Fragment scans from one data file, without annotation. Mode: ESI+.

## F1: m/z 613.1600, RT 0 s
mz,intensity
613.2233,100
612.2426,55

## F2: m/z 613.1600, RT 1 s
mz,intensity
613.2579,100
612.2619,57

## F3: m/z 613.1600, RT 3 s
mz,intensity
613.2695,100
612.3085,55

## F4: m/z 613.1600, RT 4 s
mz,intensity
613.2256,100
612.2409,39

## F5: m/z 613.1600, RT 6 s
mz,intensity
613.2157,100
612.2397,54

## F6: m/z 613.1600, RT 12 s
mz,intensity
613.2735,100
612.2767,59

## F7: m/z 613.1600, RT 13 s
mz,intensity
613.2719,100
612.2773,55

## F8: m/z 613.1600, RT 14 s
mz,intensity
611.6371,100

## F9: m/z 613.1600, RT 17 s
mz,intensity
613.2212,100
612.2265,51

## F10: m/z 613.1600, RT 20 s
mz,intensity
613.2231,100
612.2373,46

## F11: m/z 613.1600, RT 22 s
mz,intensity
613.2615,100
612.2819,61

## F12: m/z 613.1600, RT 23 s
mz,intensity
613.1793,100
612.2240,52

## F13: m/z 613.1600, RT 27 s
mz,intensity
612.9423,100
612.1188,33

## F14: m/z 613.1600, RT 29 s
mz,intensity
612.9645,100
612.1290,30

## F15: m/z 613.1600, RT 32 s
mz,intensity
613.0287,100
612.1099,27

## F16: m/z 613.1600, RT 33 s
mz,intensity
613.1796,100
612.2539,72

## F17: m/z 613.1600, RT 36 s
mz,intensity
613.2566,100
612.2703,73

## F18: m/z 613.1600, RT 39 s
mz,intensity
613.0402,100
612.1780,39

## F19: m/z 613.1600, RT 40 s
mz,intensity
613.1412,100
612.1823,77

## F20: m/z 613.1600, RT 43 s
mz,intensity
613.1539,100
612.2061,61

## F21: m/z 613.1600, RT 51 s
mz,intensity
613.1469,100
612.2344,47

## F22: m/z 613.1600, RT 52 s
mz,intensity
484.1123,100
595.1033,76
355.0521,75
594.1573,33
603.3929,31
567.0675,21
577.1035,18
555.1296,13
466.2002,13
554.1026,13
523.1115,13
593.4876,10
553.0739,9
576.1859,9
566.2823,9
568.3586,9
569.0723,9
521.9499,8
552.3241,8
604.2850,8
438.2816,8
541.1335,7
357.0569,7
467.1222,6
596.1112,6
570.0016,6
589.4706,6
544.9639,6
425.2939,5
498.1990,5
524.0946,5
590.2722,5
592.8692,5
481.0552,5
501.0602,5
545.9227,5

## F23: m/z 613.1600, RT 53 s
mz,intensity
595.1049,100
484.0883,92
355.0413,89
594.1795,44
604.0220,21
566.7932,19
603.2781,18
577.1193,17
555.1917,17
523.1138,17
569.3801,14
553.0034,14
604.5699,13
550.9911,12
552.0530,11
538.4895,10
596.1647,10
554.1060,10
582.6514,8
515.0988,8
356.9827,7
522.2520,7
568.0180,7
583.3956,7
545.1120,7
494.1342,6
466.1308,6
576.3131,6
482.0739,6
592.0327,6
592.9271,6
550.2435,6
582.1055,6
481.1884,6
356.0913,5
488.1465,5

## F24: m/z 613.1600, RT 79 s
mz,intensity
484.2310,100
355.0894,97
595.3016,86
594.4033,47
566.9995,19
603.5354,17
577.2900,11
466.1432,10
568.1777,10
576.5038,9
555.3215,8
604.0950,8
552.2684,6
554.5583,6
424.2672,6
541.0012,6
544.9800,5
569.3815,5
451.4531,5
522.2701,4
356.0750,4
438.3553,4
497.1917,4
523.0805,4
549.3583,4
425.2680,3
582.3163,3
423.4582,3
581.4560,3
568.8249,3
538.5844,3
551.0916,3
283.2693,3
593.2990,3
537.3171,2
401.0542,2

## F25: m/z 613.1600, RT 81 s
mz,intensity
484.0479,100
595.2309,96
355.0900,80
594.2683,41
567.0906,27
544.8516,18
555.2509,11
466.2122,11
604.0507,11
523.0239,10
576.8380,9
549.2988,9
577.4052,8
357.0009,8
554.0151,8
569.2977,8
567.9772,7
553.3575,5
603.2687,5
425.4584,4
596.2228,4
424.1899,4
513.0002,4
393.3152,4
438.2228,3
439.3156,3
337.2284,3
401.3116,3
532.8651,3
546.0482,2
409.1334,2
510.4069,2
269.2240,2
541.4106,2

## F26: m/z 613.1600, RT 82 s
mz,intensity
595.1504,100
484.1525,73
355.1442,65
594.3007,40
603.5670,24
577.1255,20
555.1408,20
596.2361,14
566.6763,12
552.8217,12
523.0726,11
425.2543,9
439.2795,8
551.3253,8
545.0090,7
466.3111,7
211.0892,6
567.1828,6
357.1465,6
409.1458,6
424.2350,6
552.0187,6
438.2678,5
554.1320,5
568.3856,5
485.0999,4
467.2671,4
599.2254,4
569.2682,4
358.0513,4
410.2836,4
583.6335,4
423.4345,3
544.0897,3
309.0453,3
553.4039,3

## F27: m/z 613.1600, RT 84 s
mz,intensity
355.1409,100
484.2352,91
595.2374,86
594.4337,65
567.1986,21
596.3375,18
555.1456,18
569.4556,15
357.0457,13
545.0113,11
603.9930,11
603.4486,10
549.2444,9
585.2645,9
425.2213,9
424.3329,8
566.2381,8
466.2870,7
538.4161,7
552.6721,6
523.3116,6
485.1727,6
576.9614,6
553.4978,6
541.2851,6
423.2661,5
369.2749,5
567.9992,5
465.3252,5
575.5484,5
438.2720,5
539.6415,5
599.4525,4
456.3697,4
267.1043,4
581.9445,4

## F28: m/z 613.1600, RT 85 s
mz,intensity
484.1482,100
355.1598,60
595.2312,59
594.3493,40
567.0917,21
555.2573,15
424.2789,11
569.3627,11
425.3153,9
603.1992,8
576.8174,8
566.4212,8
604.3023,7
357.1193,7
467.2164,6
596.8198,5
576.2260,4
574.8129,4
596.2705,4
356.3650,4
552.2273,4
454.1867,4
255.1790,4
544.1249,3
435.2301,3
553.1011,3
541.6874,3
551.0496,3
386.0474,3
563.4174,3
533.2299,2
231.0466,2
591.0556,2
369.2272,2
522.1403,2
522.9556,2

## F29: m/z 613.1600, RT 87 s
mz,intensity
484.0759,100
355.1252,86
595.2991,86
594.4377,47
603.4122,28
566.9011,27
604.1561,17
557.0504,16
555.2449,15
424.3125,12
357.0832,11
552.4219,10
576.5562,10
522.8345,9
545.0647,8
585.1887,8
465.1741,8
425.3005,8
567.5540,7
577.2473,7
541.1093,7
545.6747,6
566.2413,6
568.3726,5
423.3197,5
605.5330,5
593.2637,5
559.4460,4
582.2632,4
554.0859,4
556.5089,4
466.1880,4
553.2684,3
430.1803,3
596.2189,3
550.5458,3

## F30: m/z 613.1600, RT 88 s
mz,intensity
595.1504,100
484.0800,93
355.1539,87
594.1806,38
566.7912,26
604.0679,21
555.1171,20
577.2939,20
603.2955,13
569.3235,12
544.8760,11
425.3209,10
522.9442,10
553.3422,9
596.1939,8
583.4551,8
568.0447,8
424.2715,7
357.1654,7
409.2218,7
593.6246,6
453.2371,6
522.1781,6
582.3297,6
438.2687,6
540.8730,5
550.4152,5
465.7651,5
356.1322,5
478.4896,4
593.0047,4
525.3594,4
423.1866,4
481.3589,4
349.2665,3
551.2338,3

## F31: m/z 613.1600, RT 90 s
mz,intensity
484.0956,100
594.5837,86
355.1134,78
595.4008,64
603.4044,28
566.7489,24
555.1364,23
577.0570,18
604.7174,17
425.2994,14
424.3744,13
596.1765,13
357.0802,13
533.2861,11
541.1681,11
569.3350,10
567.4697,9
523.2216,9
553.3840,9
565.9890,8
356.1297,7
501.2911,7
500.1316,7
584.7537,6
438.3602,6
585.5090,6
554.0012,6
466.3108,6
477.2177,6
545.0390,6
465.1952,6
423.7145,5
479.2940,5
483.1781,5
564.1398,5
369.2688,5

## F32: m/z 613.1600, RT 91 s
mz,intensity
595.1408,100
484.0657,81
355.0915,71
594.2330,33
566.8499,23
555.2748,23
603.7626,18
576.2180,16
544.5999,15
357.1636,15
569.3018,12
577.2361,12
424.2739,10
551.2704,10
438.4101,9
545.1075,8
476.9803,7
283.1443,6
596.0370,6
466.3194,6
481.1667,5
582.1826,5
567.5536,5
566.0444,5
569.9083,5
522.2736,4
513.4528,4
489.3564,4
568.3643,4
554.0941,4
425.2475,4
453.3733,4
593.4615,4
467.3132,3
549.3315,3
584.7799,3

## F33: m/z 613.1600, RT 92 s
mz,intensity
595.2908,100
484.2302,75
355.1522,59
594.3656,50
569.4158,22
555.2494,20
424.1922,15
603.4663,14
576.9481,13
425.4016,13
566.7791,12
567.3099,11
466.2179,11
283.2708,10
522.2072,9
552.2130,8
438.2142,7
604.5284,6
500.0525,6
453.3997,6
515.0812,5
357.0471,5
467.5227,5
604.0067,5
512.3768,5
544.5233,5
596.1753,5
477.0797,4
356.0869,4
533.1807,4
570.5925,4
545.1735,4
555.9946,4
591.5032,4
553.1889,4
583.8590,3

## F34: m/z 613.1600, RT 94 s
mz,intensity
595.1332,100
484.1102,78
355.1389,69
594.2943,49
566.9491,32
603.4536,21
555.0678,18
544.9011,17
523.1425,17
596.1849,12
538.2585,10
576.8531,10
568.3271,10
584.4899,8
569.4313,8
583.0975,7
443.1985,7
425.2898,7
604.7302,7
357.1352,7
467.3217,7
444.3772,6
577.4745,6
541.1246,6
453.3324,6
476.9829,5
499.1079,5
592.3408,5
604.0856,5
424.1002,5
553.1736,5
423.1777,4
495.2285,4
255.2750,4
370.0894,4
487.2294,4

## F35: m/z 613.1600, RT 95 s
mz,intensity
595.1805,100
484.1432,91
355.1606,65
594.2635,59
566.9946,34
604.0048,27
555.2052,17
603.2119,14
569.3741,13
576.7193,13
544.8864,11
357.1274,11
523.0283,10
522.2538,10
453.1603,10
593.4436,9
465.2189,9
552.2451,8
554.0932,8
553.1003,7
466.1964,7
438.4511,7
566.1813,6
467.2339,6
551.3967,6
424.2751,6
599.3019,6
409.1171,6
541.4178,6
582.4708,6
567.8695,4
454.3465,4
425.3152,4
498.4098,4
597.5269,4
444.4479,4

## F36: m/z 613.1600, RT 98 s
mz,intensity
595.1873,100
355.1270,95
484.2074,67
594.2370,40
577.0510,22
567.0007,21
425.3947,18
555.0770,17
603.2307,15
522.9936,14
544.9144,14
569.2095,13
439.2747,13
424.3595,12
357.2458,11
438.1336,10
539.2526,9
437.2349,9
551.5088,8
525.2676,6
445.3651,6
467.3706,5
567.9538,5
453.0920,5
533.4534,5
565.7225,5
423.3412,5
593.0604,5
605.0385,5
466.2247,4
465.4986,4
603.7690,4
540.9445,3
569.9537,3
584.6829,3
469.0441,3

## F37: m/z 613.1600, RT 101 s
mz,intensity
595.1523,100
484.1083,63
355.0306,56
594.3450,55
566.9962,35
603.3642,21
555.3082,17
357.1217,17
576.8647,16
568.2986,16
545.0154,14
596.1786,13
553.1017,12
522.8618,11
603.9297,11
566.0986,10
533.3543,10
593.0529,9
541.2686,8
570.2865,7
494.0351,7
227.1055,7
569.5747,7
466.2607,6
440.3210,6
523.3807,6
425.2684,6
356.1734,5
577.4307,5
522.0908,5
552.4122,5
548.8973,5
555.9020,5
495.3219,4
496.2432,4
537.9643,4

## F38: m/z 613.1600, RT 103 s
mz,intensity
595.3596,100
355.1570,85
484.1958,83
594.4646,78
555.1407,33
566.6501,26
603.6551,21
357.1608,20
553.1066,16
466.3228,15
567.1898,15
453.3581,15
596.5026,14
577.2877,13
549.3567,10
425.2664,9
539.3313,9
568.4199,8
566.0245,8
424.2721,7
356.1320,7
576.1927,7
545.0058,7
569.0875,6
371.0378,6
438.2368,6
481.1891,6
592.3636,5
604.5450,5
534.9075,5
593.0106,5
544.3527,5
523.0972,5
533.4993,5
554.3756,5
588.0931,4

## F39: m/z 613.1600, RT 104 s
mz,intensity
595.3087,100
355.1314,92
484.0943,80
594.7345,66
594.2039,42
567.0400,33
603.2460,25
555.1432,19
357.1562,17
425.2304,16
577.1611,15
523.1536,13
522.0565,11
576.3629,11
551.2835,10
552.3522,10
541.2289,10
554.0296,10
498.2464,9
545.9488,9
569.4048,9
544.9589,9
424.2329,9
568.4639,9
604.9989,8
553.2159,8
566.3607,8
580.2821,7
466.4519,7
582.2877,7
483.2430,7
558.0472,6
256.1785,6
539.6768,6
438.4507,6
596.4622,6

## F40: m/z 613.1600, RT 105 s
mz,intensity
594.5839,100
595.3416,67
484.1888,67
355.1601,50
603.6852,24
566.5069,22
555.0089,16
577.2375,15
523.0145,13
567.2385,12
544.9008,11
568.6761,10
598.0322,10
596.2345,10
466.2950,9
601.2947,7
582.3160,7
425.1454,7
424.2369,7
471.2895,7
551.2668,7
553.9146,6
371.1812,6
576.3564,6
467.4447,5
357.1804,5
409.1177,5
553.3665,5
483.1353,5
356.1481,5
481.2831,5
443.1776,4
437.2756,4
541.4958,4
569.5449,4
604.4072,4

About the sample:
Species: Mus musculus
Mass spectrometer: LTQ FT
Preparation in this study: Nanospray desorption electrospray ionization (nanoDESI) sampling of tissue sections; LTQ FT, data-dependent and targeted MS2 in ion trap (IT) or FT.
This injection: material: mouse embryo tissue; method: nanoDESI, ion trap MS2
Dataset: mouse embryo nanoDESI PNAS2013 -- raw Thermo files
